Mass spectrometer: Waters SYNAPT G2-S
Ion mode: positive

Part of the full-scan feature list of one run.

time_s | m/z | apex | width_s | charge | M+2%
563 | 458.2212 | 7.2e2 | 75 | - | -
563 | 305.1861 | 6.5e2 | 49 | - | -
563 | 325.1852 | 5.9e2 | 49 | - | -
563 | 225.1242 | 5.5e2 | 25 | - | -
563 | 751.3840 | 5.1e2 | 33 | - | -
568 | 307.2006 | 1.3e3 | 191 | - | -
568 | 221.0842 | 1.1e3 | 183 | - | -
568 | 260.1968 | 9.7e2 | 33 | - | -
568 | 219.1873 | 9.4e2 | 87 | - | -
568 | 789.6189 | 9.4e2 | 45 | - | -
568 | 839.6376 | 9.0e2 | 53 | - | -
568 | 208.1330 | 8.5e2 | 99 | - | -
568 | 399.2485 | 8.4e2 | 124 | - | -
568 | 816.6357 | 7.2e2 | 75 | - | -
568 | 193.1250 | 6.4e2 | 51 | - | -
568 | 225.1589 | 5.4e2 | 63 | - | -
568 | 311.2948 | 5.3e2 | 46 | - | -
571 | 138.0912 | 1.1e3 | 145 | - | -
571 | 130.0974 | 1.1e3 | 46 | - | -
571 | 445.2597 | 9.4e2 | 58 | - | -
571 | 829.6475 | 7.9e2 | 24 | - | -
571 | 200.1277 | 7.8e2 | 119 | - | -
571 | 242.1587 | 7.5e2 | 46 | - | -
571 | 750.5176 | 7.1e2 | 83 | - | -
571 | 236.1643 | 6.5e2 | 132 | - | -
571 | 371.1065 | 6.3e2 | 41 | - | -
571 | 246.1334 | 6.0e2 | 116 | - | -
571 | 112.0872 | 4.7e2 | 25 | - | -
576 | 843.6808 | 1.3e3 | 49 | - | -
576 | 170.1368 | 8.7e2 | 166 | - | -
576 | 357.2120 | 7.5e2 | 29 | - | -
576 | 227.1993 | 6.0e2 | 21 | - | -
576 | 563.2024 | 5.8e2 | 29 | - | -
580 | 536.8173 | 1.1e3 | 49 | - | -
580 | 231.2508 | 8.4e2 | 84 | - | -
580 | 326.9648 | 7.3e2 | 92 | - | -
580 | 475.1515 | 7.1e2 | 91 | - | -
580 | 402.3560 | 6.6e2 | 87 | - | -
580 | 181.1329 | 5.8e2 | 45 | - | -
580 | 171.1128 | 5.7e2 | 24 | - | -
580 | 652.4060 | 5.4e2 | 75 | - | -
583 | 309.1849 | 1.1e3 | 116 | - | -
583 | 244.1175 | 9.0e2 | 38 | - | -
583 | 127.0729 | 8.8e2 | 174 | - | -
583 | 613.1740 | 6.0e2 | 21 | - | -
583 | 139.1229 | 5.9e2 | 33 | - | -
583 | 451.3602 | 5.6e2 | 41 | - | -
583 | 269.1504 | 5.4e2 | 17 | - | -
583 | 154.0864 | 5.1e2 | 80 | - | -
583 | 654.3211 | 4.4e2 | 25 | - | -
588 | 591.8155 | 9.8e2 | 66 | - | -
588 | 759.5646 | 6.5e2 | 82 | - | -
588 | 481.2236 | 6.2e2 | 29 | - | -
588 | 801.6402 | 6.1e2 | 41 | - | -
588 | 228.0884 | 5.5e2 | 38 | - | -
588 | 184.1691 | 5.1e2 | 29 | - | -
592 | 495.2626 | 8.0e2 | 124 | - | -
592 | 407.3352 | 7.6e2 | 104 | - | -
597 | 238.9905 | 1.3e3 | 26 | - | -
597 | 252.1604 | 1.1e3 | 71 | - | -
597 | 435.2380 | 9.9e2 | 46 | - | -
597 | 214.2523 | 8.2e2 | 79 | - | -
597 | 184.1802 | 8.0e2 | 75 | - | -
597 | 558.3616 | 8.0e2 | 38 | - | -
597 | 723.5110 | 6.9e2 | 112 | - | -
597 | 666.3334 | 6.9e2 | 58 | - | -
597 | 363.3085 | 6.2e2 | 29 | - | -
597 | 465.2627 | 5.0e2 | 42 | - | -
600 | 432.2782 | 8.4e2 | 108 | - | -
600 | 375.2227 | 7.3e2 | 53 | - | -
605 | 688.1978 | 1.4e3 | 159 | - | -
605 | 222.1329 | 1.0e3 | 53 | - | -
605 | 371.0999 | 9.2e2 | 75 | - | -
605 | 294.2080 | 9.1e2 | 41 | - | -
605 | 247.0935 | 7.0e2 | 121 | - | -
605 | 242.1855 | 5.8e2 | 25 | - | -
609 | 247.1832 | 1.1e3 | 107 | - | -
609 | 519.1753 | 1.0e3 | 108 | - | -
609 | 468.3879 | 8.6e2 | 116 | - | -
609 | 266.1600 | 7.1e2 | 33 | - | -
609 | 313.1866 | 6.0e2 | 70 | - | -
612 | 707.3507 | 8.6e2 | 75 | - | -
612 | 195.1118 | 8.1e2 | 38 | - | -
612 | 205.1543 | 7.5e2 | 50 | - | -
612 | 523.2967 | 7.0e2 | 45 | - | -
612 | 671.8379 | 6.8e2 | 26 | 2 | -
612 | 125.1092 | 5.4e2 | 38 | - | -
617 | 382.0848 | 9.5e2 | 53 | - | -
617 | 291.9746 | 9.0e2 | 17 | - | -
617 | 556.4402 | 8.7e2 | 105 | - | -
617 | 203.1499 | 7.6e2 | 26 | - | -
617 | 383.2493 | 7.1e2 | 87 | - | -
617 | 239.1495 | 7.1e2 | 79 | - | -
617 | 845.6886 | 6.3e2 | 58 | - | -
617 | 382.0946 | 6.3e2 | 38 | - | -
617 | 837.6075 | 5.4e2 | 29 | - | -
621 | 696.1520 | 1.1e3 | 33 | - | -
621 | 159.1131 | 9.7e2 | 72 | - | -
621 | 382.0789 | 9.3e2 | 26 | - | -
621 | 353.2131 | 7.4e2 | 29 | - | -
621 | 281.1838 | 6.9e2 | 45 | - | -
621 | 476.3034 | 6.9e2 | 75 | - | -
621 | 260.1955 | 6.5e2 | 29 | - | -
621 | 506.3127 | 5.3e2 | 74 | - | -
626 | 275.2070 | 8.9e2 | 34 | - | -
626 | 237.1571 | 8.2e2 | 33 | - | -
626 | 446.1334 | 7.7e2 | 67 | - | -
626 | 328.1857 | 7.1e2 | 21 | - | -
626 | 250.0923 | 5.8e2 | 21 | - | -
629 | 831.6770 | 1.2e3 | 24 | - | -
629 | 512.4130 | 9.5e2 | 200 | - | -
629 | 721.3677 | 5.9e2 | 16 | - | -
634 | 837.2415 | 1.3e3 | 38 | - | -
634 | 688.1888 | 1.1e3 | 45 | - | -
634 | 204.1345 | 1.1e3 | 58 | - | -
634 | 401.2362 | 1.1e3 | 133 | - | -
634 | 272.1959 | 1.0e3 | 122 | - | -
634 | 750.5202 | 8.6e2 | 29 | - | -
634 | 642.3590 | 8.4e2 | 24 | - | -
634 | 495.2680 | 6.0e2 | 46 | - | -
634 | 427.2546 | 5.9e2 | 38 | - | -
634 | 388.3925 | 5.1e2 | 41 | - | -
638 | 294.2051 | 1.1e3 | 174 | - | -
638 | 124.0868 | 1.0e3 | 195 | - | -
638 | 290.1743 | 7.9e2 | 38 | - | -
638 | 309.1891 | 6.7e2 | 29 | - | -
641 | 544.2815 | 1.1e3 | 33 | - | -
641 | 326.9648 | 6.4e2 | 34 | - | -
646 | 361.3671 | 1.4e3 | 21 | - | -
646 | 191.1646 | 1.2e3 | 50 | - | -
646 | 539.2807 | 1.1e3 | 34 | - | -
646 | 743.3860 | 1.0e3 | 58 | - | -
646 | 445.2549 | 8.9e2 | 46 | - | -
646 | 119.0886 | 6.3e2 | 29 | - | -
650 | 103.9554 | 1.1e3 | 92 | - | -
650 | 252.1955 | 9.8e2 | 182 | - | -
650 | 580.2874 | 8.3e2 | 41 | - | -
650 | 184.1696 | 8.2e2 | 50 | - | -
650 | 192.8877 | 7.7e2 | 50 | - | -
650 | 444.2417 | 6.3e2 | 21 | - | -
650 | 305.1853 | 6.1e2 | 50 | - | -
655 | 250.0918 | 1.3e3 | 38 | - | -
655 | 319.1317 | 1.3e3 | 24 | - | -
655 | 322.2112 | 1.3e3 | 154 | - | -
655 | 244.1183 | 1.2e3 | 24 | - | -
655 | 400.2159 | 1.2e3 | 84 | - | -
655 | 216.1224 | 1.0e3 | 46 | - | -
655 | 411.7671 | 9.7e2 | 17 | - | -
655 | 696.5462 | 9.6e2 | 33 | - | -
655 | 149.0715 | 9.4e2 | 17 | - | -
655 | 427.3878 | 8.8e2 | 150 | - | -
655 | 212.2371 | 8.7e2 | 29 | - | -
655 | 399.3564 | 8.2e2 | 88 | - | -
655 | 283.1736 | 7.6e2 | 70 | - | -
655 | 301.1214 | 7.5e2 | 21 | - | -
655 | 128.0701 | 6.9e2 | 29 | - | -
655 | 154.0868 | 6.6e2 | 33 | - | -
655 | 384.2209 | 6.4e2 | 50 | - | -
659 | 347.0845 | 1.3e3 | 45 | - | -
659 | 371.3255 | 1.3e3 | 191 | - | -
659 | 357.2197 | 1.3e3 | 26 | - | -
659 | 220.1084 | 1.2e3 | 50 | - | -
659 | 611.1908 | 1.2e3 | 45 | - | -
659 | 227.1829 | 1.1e3 | 171 | - | -
659 | 613.1549 | 9.5e2 | 26 | - | -
659 | 346.2450 | 7.9e2 | 41 | - | -
659 | 360.2325 | 7.7e2 | 24 | - | -
659 | 212.2009 | 7.5e2 | 26 | - | -
659 | 254.1134 | 7.0e2 | 58 | - | -
663 | 251.1622 | 1.0e3 | 58 | - | -
663 | 580.4600 | 8.0e2 | 50 | - | -
663 | 527.1557 | 7.9e2 | 58 | - | -
663 | 841.6645 | 7.0e2 | 24 | - | -
667 | 228.1698 | 1.1e3 | 91 | - | -
671 | 763.2213 | 1.3e3 | 58 | - | -
671 | 251.1486 | 1.2e3 | 72 | - | -
671 | 381.7198 | 1.0e3 | 45 | - | -
671 | 139.0501 | 9.8e2 | 63 | - | -
671 | 286.3095 | 8.1e2 | 33 | - | -
676 | 415.2525 | 1.3e3 | 192 | - | -
676 | 357.2099 | 1.2e3 | 108 | - | -
676 | 132.1018 | 9.6e2 | 149 | - | -
676 | 111.0917 | 7.6e2 | 159 | - | -
676 | 117.1023 | 5.7e2 | 21 | - | -
679 | 371.2279 | 1.3e3 | 62 | - | -
684 | 468.7743 | 9.0e2 | 47 | - | -
688 | 361.3645 | 1.4e3 | 101 | - | -
688 | 200.1394 | 1.2e3 | 42 | - | -
688 | 804.3993 | 9.5e2 | 37 | - | -
688 | 409.2779 | 8.8e2 | 21 | - | -
688 | 530.2754 | 8.2e2 | 26 | - | -
693 | 174.1237 | 1.4e3 | 52 | - | -
693 | 695.9475 | 1.1e3 | 79 | - | -
696 | 223.0234 | 1.4e3 | 16 | - | -
696 | 446.1325 | 1.3e3 | 29 | - | -
696 | 191.0772 | 1.3e3 | 26 | - | -
696 | 736.3473 | 1.2e3 | 25 | - | -
696 | 203.1490 | 1.0e3 | 29 | - | -
696 | 763.2103 | 1.0e3 | 26 | - | -
696 | 354.1739 | 9.6e2 | 59 | - | -
